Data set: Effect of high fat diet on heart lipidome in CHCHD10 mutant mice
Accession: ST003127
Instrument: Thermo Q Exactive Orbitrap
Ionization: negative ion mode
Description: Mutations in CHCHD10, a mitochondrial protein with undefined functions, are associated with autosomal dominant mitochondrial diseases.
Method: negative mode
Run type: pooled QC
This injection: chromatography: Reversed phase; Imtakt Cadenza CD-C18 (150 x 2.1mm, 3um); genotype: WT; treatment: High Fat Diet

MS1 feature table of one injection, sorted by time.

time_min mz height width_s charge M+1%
1.83 606.0743 5.6e6 5 1 20
1.83 586.0960 4.6e6 7 1 20
1.83 485.1018 2.8e6 5 1 17
1.83 784.1506 1.4e6 7 1 31
1.86 245.0430 3.9e6 5 1 7
1.86 694.1014 3.2e6 6 - -
1.86 693.1191 3.0e6 6 - -
1.86 303.0326 1.5e6 6 - -
1.86 336.0162 1.1e6 7 1 10
1.86 362.0508 1.0e6 7 1 12
1.88 346.0557 2.7e7 8 1 10
1.88 347.0397 1.8e7 7 1 11
1.88 309.1127 3.8e6 8 - -
1.88 330.0466 1.3e6 9 - -
1.88 259.0223 1.0e6 8 - -
1.91 384.9958 2.1e6 8 - -
1.91 414.0434 1.8e6 6 1 10
1.91 430.0173 1.6e6 8 1 10
1.91 369.0216 1.5e6 6 1 10
1.91 258.0618 1.2e6 8 - -
1.91 419.9883 9.9e5 6 - -
1.93 228.0514 9.9e6 8 1 10
1.93 213.0493 1.3e6 8 - -
1.93 256.0464 1.0e6 8 - -
1.96 292.0586 3.0e6 8 - -
1.96 308.0325 2.4e6 9 1 7
1.96 509.0262 1.4e6 9 1 16
1.96 306.0765 9.6e5 17 - -
1.98 286.9779 2.1e7 8 1 4
1.98 271.0040 1.5e7 8 1 4
1.98 433.9744 3.5e6 8 1 7
1.98 596.9455 2.9e6 6 1 19
1.98 574.9631 2.9e6 8 1 19
1.98 293.0329 2.6e6 8 - -
1.98 449.9485 2.6e6 8 - -
1.98 558.9890 2.4e6 8 1 20
1.98 471.0703 2.3e6 11 1 14
1.98 612.9196 2.0e6 6 - -
1.98 277.0587 1.9e6 9 - -
1.98 303.0501 1.9e6 8 1 10
1.98 309.0165 1.6e6 8 - -
1.98 472.0544 1.6e6 11 1 12
1.98 215.0328 1.5e6 8 - -
1.98 580.9715 1.4e6 6 - -
1.98 418.0007 1.3e6 6 - -
1.98 507.9067 1.3e6 6 - -
1.98 293.0425 1.2e6 9 - -
1.98 207.9686 1.1e6 9 - -
1.98 521.0332 1.1e6 6 - -
1.98 259.9400 1.0e6 11 - -
1.98 466.1234 1.0e6 8 - -
1.98 523.8809 9.9e5 6 - -
2.01 267.0734 3.2e7 11 1 11
2.01 368.0767 6.2e6 8 1 10
2.01 249.0219 6.0e6 8 - -
2.01 380.0822 4.9e6 8 1 12
2.01 392.0882 4.8e6 9 1 12
2.01 357.0551 4.5e6 8 1 11
2.01 302.0661 4.0e6 9 1 11
2.01 391.1042 2.9e6 8 - -
2.01 430.0437 2.9e6 8 1 14
2.01 381.0663 2.8e6 6 - -
2.01 537.0073 2.5e6 8 1 16
2.01 279.0388 2.1e6 9 - -
2.01 414.0700 1.7e6 6 1 16
2.01 499.0513 1.3e6 6 - -
2.01 335.0609 1.1e6 8 - -
2.04 312.0950 6.6e6 8 1 13
2.04 243.0621 1.8e6 9 1 10
2.04 351.0347 1.0e6 9 1 14
2.06 305.0125 1.4e6 6 - -
2.06 226.9964 1.3e6 9 - -
2.09 356.1211 2.5e6 9 - -
2.09 333.0939 1.3e6 8 - -
2.11 218.1032 3.9e6 8 1 10
2.11 251.9949 1.2e6 7 1 6
2.14 217.0118 1.3e6 6 - -
2.21 243.9679 6.6e6 20 1 9
2.24 514.2842 2.1e6 7 1 31
3.30 374.2449 4.1e6 7 1 22
3.31 420.2507 2.6e6 7 1 25
3.31 534.2280 1.1e6 8 1 40
4.31 568.2688 1.7e6 8 1 32
4.44 619.2890 1.7e7 7 1 32
4.49 311.1688 3.0e6 12 - -
4.56 595.2894 1.7e6 8 1 31
4.99 507.2725 3.2e6 7 1 25
5.02 680.3179 2.0e6 9 1 34
5.02 621.3042 1.9e6 7 1 31
5.02 664.3022 1.5e6 8 - -
5.03 612.3305 6.1e7 7 1 34
5.03 552.3092 1.5e6 6 1 32
5.03 1179.6626 1.5e6 6 1 77
5.03 629.3205 1.4e6 9 1 35
5.04 602.3020 1.2e6 8 1 36
5.16 325.1841 3.6e6 15 1 20
5.22 507.2723 2.8e6 7 1 25
5.24 1068.6133 1.6e6 6 1 35
5.24 588.3303 3.9e7 7 1 32
5.24 528.3082 1.0e6 7 1 33
5.26 524.2778 8.0e7 7 1 30
5.26 1067.6099 2.8e6 6 - -
5.26 1049.5636 2.1e6 7 1 71
5.26 624.2029 2.1e6 7 1 36
5.26 656.3179 1.0e6 9 1 31
5.27 592.2653 1.6e6 9 - -
5.35 538.3147 1.5e6 11 - -
5.37 564.3303 3.9e7 7 1 30
5.37 632.3179 1.3e6 7 1 36
5.37 504.3093 1.2e6 7 1 26
5.37 1043.6104 1.1e6 9 1 62
5.41 614.3461 7.1e6 7 1 36
5.45 500.2781 2.9e7 7 1 28
5.45 568.2653 1.1e6 8 1 31
5.46 552.2730 3.0e6 7 1 34
5.55 571.2884 2.0e6 7 1 35
5.56 476.2779 7.7e6 6 1 24
5.57 564.3303 3.6e7 7 1 31
5.57 319.2276 8.5e6 6 1 20
5.57 504.3094 1.2e6 6 1 28
5.59 526.2940 3.2e6 7 1 34
5.59 632.3179 1.5e6 8 1 34
5.67 339.1996 3.4e6 13 1 23
5.70 590.3464 3.2e6 7 1 33
5.71 597.3045 2.3e6 7 1 33
5.72 614.3462 8.2e6 6 1 33
5.73 509.2881 5.2e6 7 1 26
5.74 476.2781 8.8e6 8 1 27
5.80 483.2727 1.6e7 6 1 26
5.90 526.2938 9.4e6 7 1 31
5.95 540.3307 8.2e6 7 1 28
6.02 616.3621 2.6e6 7 1 36
6.10 634.3337 1.7e6 6 1 32
6.10 573.3897 1.2e6 7 1 31
6.10 583.3361 9.9e5 6 1 36
6.11 566.3459 3.2e7 7 1 29
6.16 1061.6786 1.9e6 6 1 51
6.16 460.2830 1.6e6 6 - -
6.18 540.3303 1.7e8 7 1 28
6.18 1035.6629 9.3e6 7 1 55
6.18 480.3093 6.9e6 7 1 26
6.18 1530.9938 1.4e6 6 1 80
6.18 452.2780 1.2e6 7 1 22
6.19 608.3179 3.6e6 10 1 31
6.19 530.3013 2.2e6 9 1 25
6.19 1103.6499 1.4e6 7 1 60
6.24 557.3203 2.4e6 10 - -
6.24 528.3094 2.2e6 7 1 29
6.24 592.3025 1.2e6 10 - -
6.26 269.2121 1.2e6 7 1 20
6.31 573.3897 2.6e7 7 1 28
6.31 485.3375 3.9e6 7 1 28
6.31 572.3836 1.6e6 8 - -
6.33 641.3776 1.1e6 8 1 28
6.35 566.3460 3.4e7 8 1 30
6.35 478.2935 2.4e6 7 1 28
6.35 592.3618 2.1e6 7 1 38
6.35 506.3248 1.1e6 8 1 26
6.35 634.3336 1.5e6 9 1 33
6.41 452.2781 2.6e7 7 1 23
6.42 520.2654 1.4e6 8 1 25
6.44 619.3186 1.7e6 10 1 32
6.49 295.2277 1.4e6 8 1 20
6.52 553.3251 1.5e6 8 1 28
6.53 485.3374 3.1e7 8 1 25
6.54 484.3313 2.1e6 7 - -
6.55 964.6380 1.9e6 6 1 44
6.56 478.2936 3.7e7 8 1 25
6.56 546.2812 1.8e6 9 1 27
6.56 957.5935 1.3e6 6 1 47
6.57 592.3617 1.1e6 8 1 32
6.62 524.3353 7.1e6 7 1 27
6.62 599.3200 4.2e7 7 1 30
6.62 667.3076 1.4e6 8 1 32
6.70 524.2994 2.3e6 9 1 27
6.71 698.2866 1.2e6 7 1 38
6.74 390.2684 1.3e6 7 - -
6.77 526.3515 9.9e5 8 1 28
6.79 621.3346 2.0e6 9 1 41
6.80 554.3463 1.6e6 8 1 31
6.92 436.2832 1.9e7 8 1 23
6.92 511.3038 3.9e6 7 1 28
6.92 504.2709 1.5e6 8 1 24
7.09 462.2992 9.7e6 8 1 25
7.19 568.3623 3.1e6 8 1 29
7.46 297.2433 2.9e6 7 1 21
7.49 1159.7125 1.7e6 10 1 64
7.50 568.3617 1.6e8 9 1 30
7.50 1091.7251 1.0e7 7 1 59
7.50 508.3402 5.6e6 8 1 27
7.50 480.3093 4.5e6 7 1 24
7.50 585.3516 2.8e6 14 1 34
7.50 558.3329 2.4e6 12 1 36
7.55 636.3492 4.7e6 14 1 34
7.56 620.3338 1.1e6 14 - -
7.61 647.3498 1.4e6 10 1 40
7.64 485.0686 3.4e6 8 1 24
7.64 557.1082 1.7e6 8 1 34
7.81 580.2343 2.1e6 8 1 34
7.82 480.3092 1.4e8 8 1 26
7.82 548.2967 5.0e6 13 1 29
7.83 961.6260 1.4e7 7 1 53
7.83 983.6079 3.4e6 10 1 55
7.83 578.2868 1.2e6 12 - -
7.88 565.2876 1.5e6 14 1 27
7.95 327.2329 4.2e6 7 1 27
8.09 649.3663 1.7e6 10 1 36
8.38 602.3485 1.4e6 8 1 34
8.41 403.1582 1.4e6 7 1 24
8.43 303.2330 5.1e6 9 1 22
8.50 464.3144 1.9e7 8 1 26
8.50 532.3020 1.9e6 9 - -
8.77 398.1321 1.1e6 11 1 27
8.77 642.3961 1.0e6 7 1 48
8.78 379.1582 1.8e6 9 1 21
8.81 279.2329 1.6e6 9 1 19
8.97 604.3644 1.1e6 8 1 33
9.21 923.5066 1.9e6 9 1 53
9.30 465.3043 1.0e7 8 1 30
9.31 533.2919 9.9e5 8 - -
9.50 923.5066 4.6e6 9 1 50
9.81 945.4879 1.4e6 9 1 52
9.81 923.5063 7.4e6 9 1 50
10.18 355.1585 1.0e6 9 - -
10.37 381.1740 1.4e6 9 1 20
10.40 281.2487 1.0e6 10 1 21
10.48 492.3463 1.3e6 10 1 29
11.47 923.5068 2.5e6 10 1 50
11.96 854.4990 1.1e6 11 1 57
12.26 769.5035 1.5e6 9 - -
12.53 830.4989 1.7e6 12 - -
12.71 881.5194 2.0e6 10 1 50
13.05 922.5614 1.4e6 10 1 61
13.36 784.4930 1.2e6 11 - -
13.55 822.5302 1.5e6 12 1 50
13.65 898.5607 4.3e6 11 1 56
13.66 824.5449 1.7e6 11 1 47
13.69 883.5289 1.1e6 14 - -
13.70 901.5439 1.5e6 11 1 55
13.75 881.5187 5.0e6 11 1 58
13.75 769.5027 1.9e6 11 1 47
13.90 907.5349 1.0e6 12 - -
13.92 848.5450 2.5e6 22 1 53
14.00 771.5183 4.3e6 12 1 49
14.08 806.4980 1.4e6 12 1 51
14.16 891.5502 2.2e6 18 - -
14.17 745.5500 2.3e6 11 1 47
14.20 942.5473 4.5e6 17 1 58
14.20 864.5319 1.7e6 16 1 55
14.20 892.5539 1.2e6 17 1 38
14.23 874.5601 8.9e7 12 1 56
14.26 814.5365 9.8e5 8 - -
14.27 832.5134 2.0e6 14 1 60
14.36 860.5281 9.8e5 12 - -
14.38 857.5184 2.8e7 11 1 52
14.38 925.5061 1.3e6 10 1 48
14.42 824.5448 1.7e6 23 - -
14.48 810.5080 2.5e6 11 1 52
14.51 951.5215 2.4e6 12 1 49
14.53 883.5339 3.9e7 12 1 51
14.56 761.4955 1.8e6 12 1 32
14.56 849.5481 9.9e5 12 - -
14.59 848.5447 1.9e6 12 - -
14.60 760.4921 3.9e6 12 - -
14.61 774.5290 2.1e6 12 1 46
14.77 836.5472 1.3e6 11 - -
14.79 833.5187 1.1e7 11 1 53
14.82 900.5760 1.3e6 13 - -
14.90 867.5501 1.8e6 13 1 47
14.90 840.5314 1.2e6 12 - -
14.91 850.5601 5.5e7 12 1 51
14.91 918.5474 3.5e6 14 1 55
14.91 808.5134 1.8e6 13 1 49
14.91 860.5370 7.4e6 12 1 31
14.95 859.5336 1.5e7 13 - -
15.05 876.5755 6.1e6 13 1 57
15.05 769.5025 2.0e6 10 1 48
15.05 824.5449 1.6e6 17 1 55
15.06 800.5447 2.9e6 26 1 53
15.07 786.5077 5.8e7 12 1 50
15.11 854.4951 3.6e6 14 - -
15.11 1574.0207 1.2e6 9 1 100
15.13 871.4849 1.0e6 15 1 43
15.14 790.5011 2.0e6 12 1 52
15.16 733.5501 2.4e6 12 1 42
15.16 855.4986 2.0e6 15 1 32
15.25 736.4922 2.6e6 10 1 44
15.35 843.5499 1.6e6 13 1 50
15.36 826.5603 4.5e7 12 1 53
15.36 894.5475 3.3e6 13 1 53
15.38 828.5633 2.3e7 12 1 39
15.39 816.5319 1.2e6 12 - -
15.43 760.4919 1.4e6 11 1 45
15.50 876.5756 1.7e6 13 1 53
15.51 745.5023 4.1e7 11 1 45
15.53 813.4902 2.2e6 11 1 45
15.56 763.5606 1.2e6 10 - -
15.58 885.5497 2.8e6 11 1 52
15.58 718.4816 1.0e6 11 1 38
15.59 1195.7312 1.4e6 11 1 62
15.65 771.5178 3.8e6 14 1 46
15.65 871.5339 3.1e6 12 1 52
15.69 1179.7364 4.8e6 11 1 71
15.69 812.5230 1.8e6 12 1 54
15.73 755.5478 1.3e6 13 1 21
15.76 762.5075 2.1e7 11 1 48
15.76 753.5414 1.2e7 12 1 42
15.76 830.4958 1.7e6 11 1 53
15.82 773.5333 4.8e6 11 1 41
15.83 800.5446 2.0e6 11 1 48
15.85 788.5214 5.0e6 9 1 53
15.85 944.5628 1.2e6 7 1 57
15.86 878.5823 2.7e6 9 1 26
15.86 774.5066 1.1e6 12 - -
15.93 918.5474 4.1e6 25 - -
15.96 919.5507 2.3e6 24 - -
15.97 212.6426 1.3e6 13 - -
16.00 840.5318 3.8e6 15 - -
16.00 850.6280 1.8e6 12 1 66
16.01 791.5406 2.1e6 13 1 44
16.03 850.5601 4.1e8 13 1 53
16.03 841.5348 2.4e6 14 1 65
16.03 867.5500 2.0e6 29 - -
16.03 741.5495 7.3e6 11 - -
16.03 790.5370 4.2e6 11 - -
16.05 739.5401 1.4e6 11 - -
16.06 740.5462 1.6e7 12 - -
16.06 742.5528 2.0e6 12 - -
16.12 885.5492 1.2e6 23 - -
16.16 879.5848 1.7e6 12 - -
16.16 868.5533 1.1e6 27 - -
16.18 876.5753 4.1e7 12 1 55
16.18 909.5494 2.8e7 11 1 52
16.19 738.5078 1.1e7 10 1 45
16.22 944.5625 1.1e6 12 1 67
16.25 770.5126 1.6e7 11 1 52
16.27 788.5227 1.5e6 12 - -
16.36 750.5287 7.6e6 10 1 43
16.36 815.5533 3.0e6 9 1 54
16.36 764.5552 1.7e6 8 - -
16.39 1450.1317 1.4e6 7 1 111
16.40 687.5404 2.0e6 10 1 46
16.41 747.5656 8.2e7 10 1 45
16.41 737.5370 1.4e6 10 1 40
16.41 903.5949 1.3e6 10 1 34
16.44 902.5916 2.1e6 10 - -
16.46 856.5102 3.5e6 8 1 45
16.46 1537.0942 2.9e6 7 1 101
16.49 834.5287 2.2e8 10 1 53
16.53 744.4977 1.3e6 10 1 59
16.54 782.6378 9.3e6 11 1 46
16.54 776.5447 5.9e6 13 1 51
16.54 879.5950 1.7e6 9 1 28
16.58 894.5468 2.7e6 11 1 53
16.58 843.5490 1.5e6 9 1 51
16.58 848.5428 1.3e6 10 - -
16.59 826.5604 3.2e8 11 1 51
16.59 816.5318 3.2e6 10 1 48
16.59 766.5380 2.9e6 8 - -
16.65 767.5412 1.4e6 11 1 27
16.67 885.5495 4.9e8 12 1 53
16.67 953.5360 2.5e6 12 1 64
16.67 221.3900 1.4e6 10 - -
16.68 773.5814 4.9e6 10 1 50
16.71 886.6432 1.5e6 13 - -
16.73 852.5756 1.0e8 12 1 54
16.74 821.5348 9.9e5 10 - -
16.75 1570.0828 3.3e6 8 - -
16.75 1544.0676 2.5e6 10 1 98
16.78 1571.0864 3.5e6 10 1 54
16.79 911.5651 1.3e7 11 1 58
16.80 762.5076 2.6e8 10 1 49
16.80 1526.0206 5.4e6 7 1 90
16.80 830.4962 2.7e6 9 1 42
16.80 879.5945 2.4e6 17 1 42
16.85 1552.0356 4.7e6 7 1 91
16.85 878.5916 4.2e6 19 - -
16.87 746.5128 2.7e6 10 - -
16.87 856.5109 2.0e6 11 1 50
16.87 788.4626 1.1e6 9 - -
16.87 1596.0961 9.6e5 5 1 80
16.89 788.5234 2.2e8 11 1 50
16.89 1578.0519 3.3e6 7 1 97
16.92 1520.0692 2.2e6 10 1 101
16.96 834.5648 5.6e7 11 1 52
16.96 1546.0835 7.2e6 9 1 90
16.96 792.5320 3.6e6 11 1 40
16.96 1592.1247 2.0e6 9 1 117
16.97 802.5601 3.2e8 11 1 49
16.97 1560.1214 8.9e6 8 1 83
16.97 742.5381 3.0e6 13 1 63
16.97 870.5475 2.7e6 12 1 48
16.97 721.5026 2.1e6 12 - -
16.99 802.6389 1.8e6 10 - -
17.03 722.5049 9.9e5 10 - -
17.04 747.5180 1.1e8 12 1 47
17.04 861.5492 5.2e7 11 1 51
17.04 810.5287 4.1e7 13 1 47
17.04 1586.1360 3.4e6 11 1 106
17.04 1505.0776 2.9e6 9 1 84
